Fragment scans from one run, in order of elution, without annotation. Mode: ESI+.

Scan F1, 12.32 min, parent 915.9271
123.038 ... 9 / 137.055 ... 4 / 181.079 ... 6 / 193.078 ... 4 / 195.092 ... 7
197.076 ... 3 / 209.074 ... 4 / 211.088 ... 6 / 237.104 ... 4 / 251.119 ... 4
297.125 ... 3 / 309.155 ... 3 / 311.138 ... 4 / 443.215 ... 5 / 447.286 ... 3
459.207 ... 3 / 477.220 ... 3 / 515.229 ... 4 / 911.916 ... 3 / 912.572 ... 5
913.433 ... 4 / 915.926 ... 100

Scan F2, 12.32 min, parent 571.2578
123.038 ... 100 / 137.053 ... 83 / 179.063 ... 28 / 181.079 ... 58 / 193.081 ... 30
195.093 ... 61 / 197.074 ... 62 / 209.074 ... 55 / 221.110 ... 27 / 223.090 ... 27
237.102 ... 49 / 251.121 ... 32 / 253.099 ... 29 / 255.114 ... 43 / 267.112 ... 34
269.128 ... 32 / 295.145 ... 40 / 311.137 ... 34 / 313.154 ... 39 / 325.154 ... 37
329.148 ... 77 / 569.287 ... 34

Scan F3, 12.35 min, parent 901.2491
117.088 ... 4 / 123.039 ... 6 / 137.054 ... 3 / 175.131 ... 3 / 181.079 ... 7
197.073 ... 5 / 209.071 ... 3 / 211.090 ... 4 / 223.087 ... 3 / 237.103 ... 3
255.113 ... 6 / 267.116 ... 3 / 283.110 ... 3 / 295.142 ... 3 / 309.159 ... 3
367.203 ... 3 / 385.172 ... 4 / 459.211 ... 3 / 525.209 ... 3 / 897.569 ... 4
899.435 ... 4 / 901.248 ... 100

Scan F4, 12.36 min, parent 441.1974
123.038 ... 100 / 165.047 ... 24 / 177.084 ... 44 / 179.063 ... 24 / 179.098 ... 27
181.079 ... 64 / 183.058 ... 34 / 193.076 ... 38 / 195.092 ... 24 / 197.073 ... 37
209.071 ... 48 / 221.110 ... 23 / 223.088 ... 34 / 235.123 ... 50 / 237.103 ... 66
237.139 ... 23 / 251.119 ... 37 / 255.113 ... 48 / 267.114 ... 42 / 295.143 ... 23
311.140 ... 24 / 439.214 ... 29

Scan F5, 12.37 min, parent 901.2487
123.038 ... 4 / 137.053 ... 6 / 175.127 ... 4 / 195.095 ... 7 / 197.074 ... 9
209.073 ... 8 / 223.090 ... 5 / 237.106 ... 4 / 251.121 ... 4 / 255.116 ... 6
281.128 ... 3 / 325.147 ... 3 / 329.150 ... 4 / 335.173 ... 4 / 369.175 ... 4
447.282 ... 3 / 455.212 ... 4 / 467.214 ... 3 / 497.261 ... 3 / 897.580 ... 5
899.453 ... 3 / 901.252 ... 100

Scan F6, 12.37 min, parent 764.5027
123.038 ... 10 / 137.053 ... 9 / 177.084 ... 5 / 181.078 ... 6 / 195.092 ... 6
197.074 ... 8 / 209.071 ... 8 / 237.103 ... 6 / 255.115 ... 13 / 329.148 ... 9
341.150 ... 6 / 385.175 ... 6 / 387.187 ... 13 / 399.186 ... 8 / 403.182 ... 9
443.209 ... 6 / 761.980 ... 17 / 762.230 ... 14 / 762.485 ... 20 / 762.734 ... 10
762.984 ... 7 / 764.501 ... 100

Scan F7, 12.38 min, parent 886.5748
123.038 ... 6 / 181.078 ... 5 / 186.118 ... 4 / 195.095 ... 3 / 197.072 ... 4
207.091 ... 4 / 209.072 ... 8 / 223.087 ... 4 / 237.104 ... 4 / 253.099 ... 4
295.145 ... 4 / 307.144 ... 3 / 309.158 ... 3 / 329.148 ... 3 / 381.174 ... 4
411.183 ... 3 / 427.181 ... 3 / 453.196 ... 3 / 455.215 ... 3 / 471.207 ... 4
882.577 ... 3 / 886.575 ... 100

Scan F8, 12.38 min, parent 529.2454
123.039 ... 100 / 137.052 ... 34 / 179.097 ... 24 / 181.080 ... 77 / 183.057 ... 24
193.079 ... 35 / 195.095 ... 25 / 197.073 ... 63 / 209.072 ... 96 / 221.113 ... 27
223.089 ... 30 / 237.101 ... 39 / 253.098 ... 29 / 255.113 ... 41 / 265.096 ... 24
267.112 ... 44 / 269.127 ... 27 / 323.136 ... 30 / 325.153 ... 45 / 329.148 ... 26
341.143 ... 25 / 527.233 ... 24

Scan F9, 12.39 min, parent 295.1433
109.060 ... 7 / 121.061 ... 6 / 123.038 ... 21 / 179.063 ... 87 / 179.100 ... 5
180.062 ... 6 / 181.080 ... 9 / 183.060 ... 7 / 195.091 ... 17 / 207.092 ... 22
221.107 ... 11 / 223.086 ... 12 / 235.088 ... 22 / 235.120 ... 12 / 237.102 ... 100
238.109 ... 6 / 249.106 ... 8 / 277.130 ... 6 / 279.148 ... 6 / 293.128 ... 28
293.163 ... 12 / 295.144 ... 29

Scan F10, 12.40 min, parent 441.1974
123.038 ... 100 / 137.053 ... 29 / 163.068 ... 19 / 177.083 ... 23 / 179.064 ... 24
179.100 ... 23 / 181.079 ... 47 / 183.059 ... 28 / 193.078 ... 32 / 195.094 ... 22
197.073 ... 27 / 209.072 ... 46 / 223.088 ... 30 / 235.125 ... 24 / 237.102 ... 51
237.140 ... 19 / 251.117 ... 33 / 253.136 ... 19 / 255.114 ... 39 / 267.112 ... 22
309.120 ... 19 / 439.217 ... 30

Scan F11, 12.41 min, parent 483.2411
123.039 ... 100 / 137.053 ... 44 / 177.083 ... 26 / 179.062 ... 37 / 181.078 ... 49
193.079 ... 36 / 195.092 ... 42 / 197.074 ... 42 / 209.073 ... 59 / 223.088 ... 55
235.123 ... 47 / 237.103 ... 66 / 251.118 ... 29 / 255.112 ... 35 / 277.133 ... 24
279.114 ... 24 / 293.125 ... 31 / 293.162 ... 29 / 295.145 ... 31 / 309.122 ... 33
481.236 ... 34 / 483.240 ... 38

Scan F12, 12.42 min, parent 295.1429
95.083 ... 6 / 111.078 ... 9 / 123.037 ... 20 / 123.077 ... 14 / 137.052 ... 9
163.069 ... 8 / 165.085 ... 6 / 179.063 ... 94 / 180.065 ... 12 / 181.076 ... 6
183.054 ... 7 / 195.093 ... 28 / 207.093 ... 11 / 221.110 ... 16 / 223.086 ... 13
235.088 ... 16 / 235.124 ... 11 / 237.102 ... 100 / 238.107 ... 8 / 293.127 ... 19
293.159 ... 14 / 295.142 ... 40

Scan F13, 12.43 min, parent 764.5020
123.037 ... 9 / 137.053 ... 3 / 181.079 ... 3 / 195.094 ... 3 / 197.074 ... 4
209.072 ... 4 / 211.088 ... 3 / 223.087 ... 3 / 237.103 ... 4 / 255.113 ... 6
329.147 ... 3 / 369.176 ... 3 / 385.172 ... 4 / 387.186 ... 4 / 403.182 ... 5
443.218 ... 4 / 761.981 ... 9 / 762.227 ... 14 / 762.483 ... 9 / 762.733 ... 5
762.978 ... 4 / 764.503 ... 100

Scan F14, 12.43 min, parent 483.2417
121.060 ... 29 / 123.038 ... 86 / 137.052 ... 34 / 177.082 ... 33 / 179.062 ... 33
181.078 ... 75 / 193.077 ... 40 / 195.093 ... 43 / 197.074 ... 34 / 209.072 ... 59
223.088 ... 62 / 235.124 ... 41 / 237.102 ... 100 / 251.117 ... 33 / 253.132 ... 29
255.110 ... 43 / 267.113 ... 36 / 277.133 ... 34 / 295.141 ... 41 / 481.226 ... 36
481.259 ... 48 / 483.247 ... 37

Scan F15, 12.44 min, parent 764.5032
123.038 ... 5 / 137.054 ... 3 / 181.079 ... 3 / 195.094 ... 3 / 197.074 ... 4
209.072 ... 4 / 237.105 ... 3 / 255.113 ... 5 / 267.114 ... 3 / 329.149 ... 5
369.176 ... 2 / 385.173 ... 3 / 387.189 ... 2 / 403.184 ... 4 / 438.277 ... 2
459.209 ... 2 / 761.984 ... 8 / 762.231 ... 11 / 762.483 ... 13 / 762.731 ... 7
762.984 ... 4 / 764.504 ... 100

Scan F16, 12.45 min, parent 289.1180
113.054 ... 5 / 289.118 ... 100

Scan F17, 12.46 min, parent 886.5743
123.038 ... 9 / 137.053 ... 6 / 181.077 ... 4 / 195.094 ... 5 / 197.071 ... 6
209.073 ... 6 / 223.089 ... 4 / 237.103 ... 5 / 255.111 ... 4 / 271.108 ... 4
295.144 ... 4 / 329.149 ... 4 / 337.155 ... 3 / 397.171 ... 4 / 425.203 ... 3
459.212 ... 4 / 471.211 ... 4 / 499.241 ... 4 / 563.362 ... 3 / 883.413 ... 4
883.568 ... 4 / 886.575 ... 100

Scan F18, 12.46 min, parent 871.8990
123.039 ... 6 / 175.127 ... 3 / 181.077 ... 5 / 195.094 ... 3 / 197.073 ... 8
209.072 ... 5 / 211.088 ... 3 / 237.106 ... 4 / 251.118 ... 3 / 255.111 ... 6
283.107 ... 5 / 295.143 ... 3 / 385.174 ... 4 / 455.212 ... 4 / 459.215 ... 3
471.205 ... 3 / 868.046 ... 3 / 868.306 ... 3 / 868.549 ... 9 / 868.794 ... 4
869.429 ... 4 / 871.899 ... 100

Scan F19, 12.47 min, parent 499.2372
123.038 ... 100 / 137.053 ... 21 / 177.083 ... 24 / 179.063 ... 32 / 181.079 ... 62
183.057 ... 20 / 193.078 ... 32 / 195.095 ... 27 / 197.074 ... 30 / 209.073 ... 36
223.089 ... 46 / 235.125 ... 40 / 237.104 ... 52 / 253.098 ... 30 / 255.113 ... 54
267.116 ... 21 / 293.126 ... 20 / 295.145 ... 27 / 309.155 ... 20 / 497.226 ... 19
497.249 ... 22 / 499.234 ... 21

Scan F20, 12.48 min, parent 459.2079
121.059 ... 18 / 123.039 ... 100 / 123.076 ... 26 / 137.054 ... 57 / 165.049 ... 23
179.062 ... 22 / 181.079 ... 50 / 183.058 ... 38 / 193.080 ... 20 / 195.093 ... 20
197.073 ... 59 / 221.109 ... 18 / 223.086 ... 27 / 237.103 ... 41 / 239.084 ... 31
251.122 ... 18 / 255.114 ... 98 / 267.111 ... 18 / 269.129 ... 38 / 325.152 ... 19
329.147 ... 45 / 457.231 ... 32

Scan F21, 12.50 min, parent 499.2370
121.059 ... 25 / 123.039 ... 100 / 137.054 ... 55 / 163.069 ... 18 / 177.084 ... 29
179.063 ... 19 / 181.079 ... 65 / 183.057 ... 25 / 193.078 ... 49 / 195.093 ... 54
197.074 ... 35 / 209.072 ... 63 / 223.090 ... 35 / 235.124 ... 42 / 237.104 ... 57
251.119 ... 29 / 253.100 ... 30 / 253.136 ... 21 / 255.115 ... 47 / 267.111 ... 39
295.144 ... 38 / 497.250 ... 25

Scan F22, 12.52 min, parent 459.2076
123.039 ... 100 / 125.018 ... 14 / 137.052 ... 38 / 138.062 ... 16 / 163.069 ... 18
165.048 ... 16 / 179.062 ... 18 / 181.078 ... 46 / 183.059 ... 57 / 193.078 ... 25
195.094 ... 18 / 197.073 ... 56 / 223.090 ... 25 / 237.103 ... 28 / 255.114 ... 64
267.111 ... 27 / 269.130 ... 28 / 271.107 ... 20 / 326.156 ... 14 / 329.147 ... 15
457.229 ... 23 / 459.206 ... 26

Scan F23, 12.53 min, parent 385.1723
121.059 ... 16 / 123.038 ... 62 / 123.075 ... 11 / 137.054 ... 19 / 165.047 ... 14
177.084 ... 13 / 179.061 ... 14 / 179.100 ... 15 / 181.077 ... 27 / 183.057 ... 62
193.079 ... 12 / 195.093 ... 15 / 197.072 ... 12 / 209.072 ... 16 / 223.088 ... 16
225.068 ... 12 / 237.101 ... 25 / 251.082 ... 12 / 253.097 ... 16 / 255.113 ... 100
383.190 ... 14 / 385.172 ... 16

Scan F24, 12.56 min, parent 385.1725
121.059 ... 14 / 123.038 ... 59 / 137.054 ... 22 / 138.061 ... 21 / 163.068 ... 16
179.062 ... 16 / 179.101 ... 21 / 181.079 ... 38 / 183.058 ... 66 / 193.078 ... 16
195.094 ... 21 / 197.074 ... 31 / 209.075 ... 15 / 223.088 ... 13 / 225.065 ... 13
237.104 ... 28 / 253.096 ... 13 / 255.113 ... 100 / 295.144 ... 16 / 311.136 ... 15
383.159 ... 12 / 385.169 ... 13

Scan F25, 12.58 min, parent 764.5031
117.088 ... 1 / 123.038 ... 3 / 137.053 ... 2 / 181.079 ... 2 / 193.077 ... 1
197.074 ... 3 / 209.074 ... 2 / 255.112 ... 2 / 329.147 ... 2 / 385.174 ... 2
387.189 ... 2 / 389.238 ... 1 / 403.182 ... 1 / 438.278 ... 2 / 467.295 ... 2
496.315 ... 1 / 525.337 ... 1 / 761.983 ... 3 / 762.233 ... 4 / 762.483 ... 3
762.731 ... 2 / 764.503 ... 100

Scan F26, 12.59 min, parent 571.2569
123.039 ... 100 / 137.053 ... 26 / 177.085 ... 22 / 179.062 ... 24 / 181.079 ... 70
183.059 ... 20 / 193.078 ... 20 / 195.092 ... 30 / 197.072 ... 44 / 209.072 ... 40
211.087 ... 25 / 223.089 ... 23 / 237.104 ... 36 / 239.084 ... 20 / 251.116 ... 20
255.111 ... 33 / 267.113 ... 38 / 295.143 ... 36 / 313.153 ... 34 / 325.154 ... 29
329.148 ... 47 / 569.275 ... 26

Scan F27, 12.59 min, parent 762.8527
123.039 ... 100 / 137.054 ... 44 / 181.080 ... 43 / 193.079 ... 45 / 195.094 ... 43
197.074 ... 79 / 209.073 ... 46 / 211.090 ... 56 / 237.103 ... 47 / 255.114 ... 71
329.149 ... 84 / 369.172 ... 43 / 381.180 ... 42 / 385.172 ... 60 / 387.186 ... 61
389.240 ... 37 / 397.171 ... 37 / 403.185 ... 65 / 415.184 ... 42 / 443.213 ... 37
455.210 ... 38 / 467.300 ... 63

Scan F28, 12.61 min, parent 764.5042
117.087 ... 1 / 123.038 ... 2 / 181.077 ... 2 / 195.094 ... 1 / 197.073 ... 2
209.073 ... 2 / 237.105 ... 1 / 255.114 ... 2 / 267.113 ... 1 / 329.147 ... 2
381.178 ... 1 / 385.174 ... 1 / 387.188 ... 2 / 403.182 ... 2 / 438.277 ... 2
467.298 ... 1 / 554.356 ... 1 / 761.980 ... 2 / 762.230 ... 2 / 762.483 ... 2
762.734 ... 1 / 764.503 ... 100

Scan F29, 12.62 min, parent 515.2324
123.038 ... 92 / 137.052 ... 55 / 179.064 ... 45 / 181.079 ... 100 / 183.056 ... 46
193.077 ... 31 / 195.094 ... 42 / 197.075 ... 61 / 209.073 ... 60 / 211.089 ... 24
223.088 ... 46 / 235.123 ... 28 / 237.104 ... 57 / 251.119 ... 27 / 255.113 ... 69
267.114 ... 46 / 269.129 ... 26 / 295.141 ... 31 / 297.121 ... 31 / 311.136 ... 28
325.152 ... 35 / 513.257 ... 38

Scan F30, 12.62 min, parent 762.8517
123.038 ... 88 / 137.054 ... 84 / 181.080 ... 56 / 193.080 ... 49 / 195.094 ... 44
197.073 ... 90 / 209.074 ... 67 / 211.089 ... 47 / 223.089 ... 45 / 237.105 ... 50
253.098 ... 47 / 253.136 ... 41 / 255.115 ... 86 / 329.148 ... 64 / 369.176 ... 40
385.174 ... 54 / 387.188 ... 57 / 403.184 ... 100 / 409.256 ... 56 / 438.276 ... 62
496.320 ... 51 / 737.476 ... 41

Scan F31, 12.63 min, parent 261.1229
161.128 ... 4 / 259.109 ... 16 / 261.124 ... 100

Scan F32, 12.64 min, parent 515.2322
121.059 ... 17 / 123.038 ... 100 / 137.053 ... 47 / 177.083 ... 20 / 179.063 ... 20
179.101 ... 22 / 181.078 ... 60 / 183.058 ... 17 / 193.079 ... 23 / 195.094 ... 30
197.072 ... 39 / 209.073 ... 48 / 223.087 ... 32 / 237.105 ... 38 / 251.117 ... 20
255.114 ... 53 / 267.113 ... 25 / 283.107 ... 17 / 297.120 ... 19 / 309.160 ... 18
325.154 ... 24 / 513.258 ... 17

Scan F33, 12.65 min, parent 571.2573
123.038 ... 100 / 137.053 ... 39 / 177.083 ... 29 / 179.061 ... 28 / 181.078 ... 69
183.056 ... 31 / 195.094 ... 37 / 197.073 ... 69 / 209.072 ... 49 / 221.110 ... 30
223.089 ... 35 / 237.103 ... 64 / 251.118 ... 34 / 253.099 ... 29 / 255.115 ... 48
267.114 ... 37 / 295.143 ... 38 / 311.139 ... 31 / 313.155 ... 29 / 325.153 ... 28
329.150 ... 94 / 569.275 ... 27

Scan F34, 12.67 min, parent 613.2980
123.038 ... 89 / 137.054 ... 52 / 181.079 ... 100 / 193.078 ... 50 / 195.095 ... 58
197.073 ... 51 / 209.072 ... 83 / 223.089 ... 36 / 237.106 ... 66 / 251.117 ... 47
253.097 ... 39 / 255.112 ... 96 / 267.112 ... 40 / 295.108 ... 35 / 295.142 ... 46
309.160 ... 35 / 311.136 ... 57 / 313.154 ... 40 / 323.135 ... 34 / 329.147 ... 99
341.150 ... 36 / 613.305 ... 43

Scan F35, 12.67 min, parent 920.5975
99.078 ... 4 / 123.039 ... 7 / 137.054 ... 9 / 181.078 ... 6 / 195.097 ... 6
197.071 ... 5 / 209.075 ... 4 / 211.089 ... 7 / 237.103 ... 4 / 267.117 ... 4
283.108 ... 5 / 403.186 ... 4 / 461.227 ... 5 / 471.208 ... 4 / 499.240 ... 4
918.086 ... 9 / 918.340 ... 19 / 918.589 ... 20 / 918.841 ... 15 / 918.945 ... 5
919.086 ... 10 / 920.596 ... 100

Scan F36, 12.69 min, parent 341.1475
95.084 ... 10 / 121.060 ... 11 / 123.039 ... 22 / 123.078 ... 10 / 125.018 ... 12
137.054 ... 10 / 165.049 ... 9 / 181.078 ... 9 / 183.057 ... 51 / 193.078 ... 11
195.091 ... 11 / 197.073 ... 11 / 209.073 ... 100 / 210.073 ... 8 / 211.087 ... 15
223.090 ... 9 / 235.124 ... 8 / 253.099 ... 12 / 255.112 ... 13 / 265.098 ... 10
339.166 ... 14 / 341.146 ... 35

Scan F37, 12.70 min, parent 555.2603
123.038 ... 100 / 137.054 ... 55 / 163.068 ... 35 / 181.079 ... 77 / 193.079 ... 40
195.093 ... 58 / 197.073 ... 39 / 209.073 ... 67 / 223.088 ... 32 / 235.123 ... 38
237.104 ... 67 / 251.118 ... 37 / 253.100 ... 33 / 255.115 ... 50 / 267.114 ... 31
295.109 ... 42 / 295.143 ... 55 / 313.153 ... 37 / 552.617 ... 51 / 553.247 ... 40
553.283 ... 36 / 555.259 ... 32

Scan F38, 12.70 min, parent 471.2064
123.038 ... 100 / 137.051 ... 33 / 165.049 ... 22 / 165.082 ... 16 / 181.078 ... 48
193.078 ... 26 / 197.073 ... 32 / 207.092 ... 28 / 209.072 ... 94 / 221.109 ... 26
223.087 ... 50 / 237.103 ... 42 / 239.082 ... 23 / 251.119 ... 22 / 255.112 ... 38
265.132 ... 18 / 267.113 ... 41 / 281.128 ... 29 / 283.105 ... 16 / 325.153 ... 17
469.227 ... 54 / 471.209 ... 31

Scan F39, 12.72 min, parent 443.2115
121.059 ... 18 / 123.038 ... 100 / 137.054 ... 33 / 177.082 ... 25 / 179.065 ... 25
181.078 ... 43 / 183.056 ... 40 / 195.092 ... 36 / 197.074 ... 55 / 209.072 ... 34
223.089 ... 21 / 235.122 ... 22 / 237.104 ... 46 / 237.140 ... 21 / 251.117 ... 26
253.096 ... 22 / 255.112 ... 62 / 283.108 ... 23 / 295.142 ... 20 / 311.138 ... 27
313.153 ... 25 / 443.212 ... 32

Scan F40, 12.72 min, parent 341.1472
121.057 ... 20 / 123.037 ... 29 / 153.047 ... 9 / 165.046 ... 15 / 165.086 ... 8
179.098 ... 7 / 181.078 ... 18 / 183.057 ... 83 / 191.063 ... 11 / 193.078 ... 31
195.093 ... 9 / 197.071 ... 14 / 209.071 ... 100 / 211.090 ... 9 / 221.110 ... 11
235.122 ... 12 / 255.113 ... 29 / 293.119 ... 7 / 311.105 ... 10 / 339.130 ... 20
339.168 ... 14 / 341.147 ... 35

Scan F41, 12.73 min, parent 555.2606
123.037 ... 100 / 137.054 ... 44 / 163.068 ... 34 / 177.083 ... 30 / 179.063 ... 37
181.078 ... 91 / 183.056 ... 31 / 193.078 ... 51 / 195.094 ... 60 / 197.072 ... 40
209.073 ... 62 / 223.087 ... 58 / 235.122 ... 30 / 237.102 ... 56 / 251.119 ... 47
293.162 ... 30 / 295.105 ... 35 / 311.136 ... 40 / 313.153 ... 45 / 552.618 ... 60
553.276 ... 33 / 555.260 ... 38

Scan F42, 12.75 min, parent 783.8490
123.039 ... 7 / 137.052 ... 4 / 181.079 ... 6 / 187.032 ... 3 / 193.079 ... 3
197.073 ... 6 / 209.071 ... 6 / 211.088 ... 6 / 237.103 ... 6 / 251.119 ... 3
255.114 ... 6 / 267.110 ... 4 / 295.143 ... 4 / 329.148 ... 3 / 403.180 ... 3
425.203 ... 5 / 780.248 ... 4 / 780.497 ... 4 / 780.745 ... 3 / 781.390 ... 3
781.482 ... 3 / 783.847 ... 100

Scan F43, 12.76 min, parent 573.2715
123.038 ... 100 / 137.053 ... 38 / 165.048 ... 23 / 179.063 ... 22 / 181.078 ... 81
183.057 ... 29 / 195.093 ... 53 / 197.073 ... 61 / 209.072 ... 57 / 211.088 ... 27
223.089 ... 37 / 237.102 ... 69 / 251.119 ... 28 / 253.100 ... 27 / 253.135 ... 23
255.113 ... 73 / 267.111 ... 34 / 311.136 ... 38 / 313.154 ... 30 / 329.147 ... 77
571.286 ... 23 / 571.484 ... 25

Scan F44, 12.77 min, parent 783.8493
123.038 ... 5 / 137.054 ... 4 / 181.079 ... 4 / 187.031 ... 3 / 193.077 ... 2
195.094 ... 3 / 197.073 ... 4 / 209.071 ... 4 / 223.086 ... 3 / 237.103 ... 3
251.116 ... 2 / 255.115 ... 3 / 295.143 ... 2 / 311.137 ... 2 / 329.147 ... 2
387.185 ... 3 / 399.185 ... 2 / 425.203 ... 3 / 780.243 ... 3 / 780.493 ... 3
781.383 ... 2 / 783.848 ... 100

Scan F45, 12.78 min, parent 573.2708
123.038 ... 100 / 137.053 ... 39 / 181.078 ... 53 / 183.058 ... 20 / 193.079 ... 23
195.093 ... 34 / 197.073 ... 34 / 209.073 ... 30 / 211.086 ... 20 / 223.087 ... 27
235.124 ... 26 / 237.102 ... 37 / 251.118 ... 23 / 253.098 ... 20 / 255.112 ... 49
295.143 ... 26 / 311.138 ... 23 / 325.150 ... 23 / 327.129 ... 21 / 329.148 ... 74
571.287 ... 21 / 573.268 ... 26

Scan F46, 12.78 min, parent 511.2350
121.060 ... 35 / 123.038 ... 100 / 137.053 ... 41 / 177.083 ... 26 / 179.062 ... 35
181.079 ... 70 / 193.078 ... 33 / 195.093 ... 38 / 197.073 ... 34 / 209.071 ... 57
211.088 ... 26 / 223.088 ... 43 / 235.122 ... 28 / 237.101 ... 53 / 239.080 ... 32
251.120 ... 57 / 253.097 ... 32 / 255.112 ... 39 / 267.111 ... 63 / 323.135 ... 26
509.261 ... 39 / 511.237 ... 48

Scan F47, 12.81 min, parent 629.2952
123.038 ... 72 / 137.054 ... 58 / 181.078 ... 47 / 183.058 ... 22 / 193.076 ... 23
195.094 ... 40 / 197.072 ... 47 / 209.072 ... 45 / 211.088 ... 23 / 223.089 ... 24
237.102 ... 33 / 255.113 ... 63 / 267.111 ... 24 / 295.144 ... 41 / 309.156 ... 22
313.153 ... 40 / 323.137 ... 48 / 325.152 ... 24 / 329.147 ... 100 / 330.150 ... 21
341.146 ... 30 / 627.313 ... 32

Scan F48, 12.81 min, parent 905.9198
123.039 ... 9 / 137.054 ... 5 / 181.079 ... 6 / 193.076 ... 5 / 195.094 ... 8
197.071 ... 9 / 209.070 ... 5 / 211.089 ... 4 / 237.102 ... 5 / 255.114 ... 6
269.126 ... 4 / 285.126 ... 4 / 329.147 ... 11 / 341.150 ... 5 / 399.194 ... 5
459.207 ... 5 / 471.210 ... 5 / 477.215 ... 4 / 489.213 ... 6 / 903.446 ... 5
903.833 ... 5 / 905.920 ... 100

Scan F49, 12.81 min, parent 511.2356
121.059 ... 31 / 123.038 ... 100 / 137.053 ... 42 / 179.063 ... 27 / 181.078 ... 50
193.078 ... 49 / 195.093 ... 49 / 197.070 ... 36 / 209.073 ... 98 / 211.088 ... 28
221.108 ... 27 / 223.086 ... 42 / 237.102 ... 40 / 251.080 ... 28 / 253.097 ... 27
265.134 ... 27 / 267.113 ... 57 / 281.125 ... 27 / 307.142 ... 26 / 509.223 ... 33
509.254 ... 28 / 511.234 ... 32

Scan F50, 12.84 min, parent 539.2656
123.038 ... 100 / 137.053 ... 28 / 163.070 ... 32 / 177.083 ... 29 / 179.062 ... 33
181.077 ... 80 / 193.078 ... 33 / 195.093 ... 31 / 197.074 ... 50 / 209.073 ... 38
223.087 ... 55 / 235.123 ... 43 / 237.103 ... 74 / 251.119 ... 35 / 253.100 ... 27
255.110 ... 31 / 277.132 ... 31 / 293.129 ... 32 / 295.105 ... 29 / 295.144 ... 52
537.251 ... 30 / 539.261 ... 33

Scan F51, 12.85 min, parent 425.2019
123.037 ... 100 / 137.052 ... 54 / 163.068 ... 35 / 177.082 ... 39 / 179.062 ... 56
179.097 ... 40 / 181.078 ... 87 / 183.058 ... 32 / 193.076 ... 32 / 195.094 ... 47
209.073 ... 52 / 221.106 ... 30 / 223.085 ... 39 / 235.124 ... 31 / 237.103 ... 96
251.119 ... 32 / 267.113 ... 38 / 293.125 ... 42 / 295.144 ... 54 / 423.188 ... 42
423.223 ... 50 / 425.202 ... 40

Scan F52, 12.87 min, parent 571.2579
123.038 ... 100 / 137.053 ... 68 / 181.078 ... 85 / 183.058 ... 45 / 193.077 ... 35
195.093 ... 46 / 197.071 ... 82 / 209.072 ... 95 / 223.089 ... 43 / 235.121 ... 31
237.102 ... 62 / 251.081 ... 28 / 251.120 ... 31 / 253.098 ... 36 / 255.113 ... 66
267.114 ... 52 / 295.142 ... 37 / 309.122 ... 36 / 313.153 ... 61 / 325.151 ... 36
329.148 ... 69 / 569.283 ... 42

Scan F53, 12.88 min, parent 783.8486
123.038 ... 4 / 137.052 ... 2 / 181.079 ... 2 / 187.031 ... 2 / 195.093 ... 2
197.072 ... 3 / 209.072 ... 3 / 223.087 ... 2 / 237.101 ... 2 / 255.111 ... 3
267.110 ... 2 / 329.146 ... 2 / 341.147 ... 2 / 387.188 ... 2 / 397.173 ... 2
409.255 ... 2 / 467.296 ... 3 / 496.316 ... 2 / 780.241 ... 3 / 780.493 ... 4
780.746 ... 3 / 783.847 ... 100

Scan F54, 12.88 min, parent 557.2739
123.038 ... 98 / 137.053 ... 48 / 179.099 ... 25 / 181.078 ... 100 / 183.057 ... 27
193.079 ... 26 / 195.093 ... 62 / 197.072 ... 49 / 209.072 ... 51 / 211.085 ... 29
223.088 ... 41 / 237.103 ... 54 / 251.119 ... 34 / 255.112 ... 58 / 283.107 ... 33
293.127 ... 29 / 295.140 ... 62 / 311.138 ... 44 / 313.151 ... 25 / 329.145 ... 26
555.259 ... 32 / 557.273 ... 40

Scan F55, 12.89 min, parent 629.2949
123.038 ... 55 / 137.053 ... 46 / 181.078 ... 47 / 183.057 ... 22 / 195.094 ... 30
197.072 ... 40 / 209.073 ... 57 / 223.089 ... 23 / 237.102 ... 36 / 251.116 ... 25
255.113 ... 56 / 267.113 ... 20 / 295.143 ... 30 / 311.135 ... 34 / 313.152 ... 36
325.153 ... 24 / 327.133 ... 19 / 329.147 ... 100 / 341.144 ... 28 / 627.282 ... 21
627.309 ... 22 / 629.301 ... 20

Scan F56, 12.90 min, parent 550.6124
123.039 ... 12 / 137.054 ... 6 / 181.078 ... 5 / 193.078 ... 3 / 195.094 ... 4
197.071 ... 5 / 209.071 ... 5 / 211.087 ... 3 / 223.086 ... 3 / 237.102 ... 5
249.100 ... 3 / 251.118 ... 4 / 255.112 ... 4 / 267.113 ... 3 / 277.132 ... 3
279.110 ... 4 / 293.165 ... 3 / 295.107 ... 4 / 295.143 ... 4 / 298.344 ... 3
307.142 ... 3 / 550.612 ... 100

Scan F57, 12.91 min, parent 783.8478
123.037 ... 3 / 137.053 ... 3 / 181.077 ... 2 / 195.094 ... 2 / 197.072 ... 2
209.072 ... 3 / 237.101 ... 2 / 251.119 ... 2 / 255.112 ... 2 / 295.141 ... 1
329.147 ... 1 / 381.177 ... 2 / 403.181 ... 2 / 409.255 ... 2 / 438.275 ... 1
525.333 ... 2 / 780.248 ... 4 / 780.493 ... 3 / 780.741 ... 3 / 780.998 ... 2
781.488 ... 1 / 783.847 ... 100

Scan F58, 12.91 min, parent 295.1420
105.067 ... 5 / 123.038 ... 25 / 137.051 ... 6 / 163.068 ... 8 / 165.084 ... 6
179.061 ... 100 / 179.098 ... 6 / 180.068 ... 9 / 181.078 ... 8 / 195.095 ... 25
203.101 ... 5 / 207.092 ... 7 / 223.085 ... 7 / 235.089 ... 19 / 235.124 ... 9
237.102 ... 98 / 238.110 ... 14 / 239.112 ... 5 / 249.139 ... 5 / 293.126 ... 22
293.163 ... 13 / 295.144 ... 33

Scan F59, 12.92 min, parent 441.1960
123.037 ... 100 / 137.053 ... 18 / 179.062 ... 24 / 179.099 ... 22 / 181.077 ... 46
183.057 ... 38 / 193.077 ... 34 / 195.093 ... 31 / 197.072 ... 31 / 209.072 ... 48
223.086 ... 24 / 235.121 ... 24 / 237.101 ... 50 / 249.102 ... 20 / 251.081 ... 16
251.116 ... 30 / 255.113 ... 40 / 267.111 ... 31 / 295.140 ... 24 / 307.143 ... 18
311.136 ... 16 / 439.214 ... 30

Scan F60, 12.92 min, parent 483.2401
123.038 ... 100 / 137.054 ... 37 / 177.082 ... 27 / 181.078 ... 63 / 193.077 ... 52
195.093 ... 60 / 209.073 ... 59 / 221.110 ... 22 / 223.086 ... 60 / 235.123 ... 39
237.102 ... 96 / 251.116 ... 22 / 255.113 ... 35 / 277.135 ... 30 / 281.127 ... 22
283.108 ... 22 / 291.150 ... 31 / 295.144 ... 47 / 309.158 ... 25 / 351.166 ... 29
481.253 ... 44 / 483.237 ... 32

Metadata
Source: Homo sapiens
Instrument: maXis
Extract: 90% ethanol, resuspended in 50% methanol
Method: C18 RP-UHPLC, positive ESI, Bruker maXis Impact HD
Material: feces (swab extract)
Study: feeding study
Keywords: human, fecal, swab wash test
